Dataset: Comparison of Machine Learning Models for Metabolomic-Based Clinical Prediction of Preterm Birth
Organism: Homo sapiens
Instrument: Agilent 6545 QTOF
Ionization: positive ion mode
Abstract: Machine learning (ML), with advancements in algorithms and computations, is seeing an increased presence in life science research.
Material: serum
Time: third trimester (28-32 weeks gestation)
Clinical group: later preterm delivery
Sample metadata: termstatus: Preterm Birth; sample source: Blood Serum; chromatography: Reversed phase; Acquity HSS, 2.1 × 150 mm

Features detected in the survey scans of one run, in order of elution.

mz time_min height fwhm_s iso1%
151.073 4.00 1.8e3 3 -
196.101 4.00 1.2e3 3 -
601.319 4.00 6.6e2 7 -
299.140 4.00 6.5e2 3 -
179.068 4.01 2.6e3 4 -
386.204 4.01 2.3e3 14 -
839.450 4.01 1.1e3 17 44
199.058 4.01 1.0e3 4 -
358.206 4.01 3.8e3 3 -
245.185 4.01 3.1e3 3 14
305.147 4.01 1.1e3 3 -
557.294 4.01 8.3e2 16 -
113.096 4.01 6.8e2 6 -
385.144 4.02 1.9e3 3 20
728.382 4.02 1.6e3 6 35
301.152 4.02 8.2e2 3 -
341.180 4.02 6.0e2 3 -
390.247 4.02 1.4e3 3 22
290.159 4.02 6.7e2 4 -
123.092 4.02 6.2e2 5 -
700.388 4.03 4.2e3 13 30
253.104 4.03 3.4e3 3 -
667.377 4.03 1.5e3 7 -
192.100 4.03 9.0e2 13 -
658.367 4.03 5.9e2 13 -
176.105 4.03 5.8e2 3 -
603.334 4.03 5.8e2 20 -
190.613 4.03 7.1e2 3 -
251.088 4.04 1.7e3 3 -
270.190 4.04 9.7e2 3 -
196.058 4.04 9.4e2 4 -
253.162 4.04 7.2e2 3 -
548.293 4.04 7.1e2 9 -
196.098 4.05 4.4e3 4 -
213.073 4.05 4.2e3 3 9
189.050 4.05 1.1e3 3 -
174.112 4.05 9.8e2 3 -
308.688 4.05 7.3e2 11 -
101.950 4.05 6.8e2 61 -
190.084 4.06 8.3e2 4 -
524.283 4.07 2.5e3 7 31
97.065 4.07 1.5e3 9 -
463.290 4.07 1.4e3 8 28
155.107 4.07 9.5e2 4 -
165.049 4.07 7.9e2 4 -
100.076 4.07 3.1e3 9 -
95.086 4.07 1.1e3 13 -
115.076 4.07 6.6e2 5 -
260.185 4.07 6.3e2 3 -
616.369 4.08 1.8e3 11 36
248.127 4.08 6.1e2 3 -
204.123 4.08 5.8e2 6 -
243.120 4.09 4.5e3 5 12
299.146 4.09 3.9e3 6 13
275.080 4.09 2.1e3 5 -
189.014 4.09 1.3e3 3 -
211.058 4.09 9.7e2 3 -
753.448 4.09 8.3e2 3 -
414.199 4.09 6.2e2 4 45
185.079 4.10 3.9e3 5 -
197.115 4.10 2.1e3 4 -
372.186 4.10 1.5e3 3 24
169.086 4.10 1.3e3 5 -
115.041 4.10 1.3e3 5 -
191.127 4.10 1.1e3 5 -
399.123 4.10 8.7e2 4 -
113.024 4.10 9.4e2 4 -
632.363 4.10 9.3e2 5 40
167.032 4.10 7.0e2 4 -
640.361 4.11 4.0e3 7 19
594.325 4.11 2.8e3 13 31
259.115 4.11 2.0e3 6 -
635.248 4.11 1.7e3 3 25
608.311 4.11 1.3e3 3 -
219.099 4.11 1.3e3 3 -
875.498 4.11 9.3e2 9 -
127.039 4.11 1.1e3 4 -
612.335 4.11 9.8e2 15 40
339.189 4.11 7.4e2 3 -
543.306 4.11 6.0e2 16 -
441.246 4.12 2.2e3 5 25
227.125 4.12 1.5e3 5 -
255.120 4.12 1.5e3 13 -
255.084 4.12 1.5e3 4 -
289.125 4.12 1.1e3 4 -
289.152 4.12 1.1e3 19 -
161.561 4.12 9.1e2 3 -
259.170 4.12 6.1e2 3 -
127.056 4.12 2.2e3 3 -
287.102 4.12 2.0e3 6 -
260.166 4.12 1.6e3 3 -
398.204 4.12 8.4e2 10 -
778.445 4.12 7.0e2 13 -
121.101 4.12 6.9e2 4 -
116.107 4.13 8.9e2 3 -
243.139 4.13 8.7e2 3 -
211.144 4.13 6.8e2 5 -
126.060 4.13 6.2e2 3 -
193.084 4.13 3.5e3 5 13
202.084 4.13 2.7e3 3 10
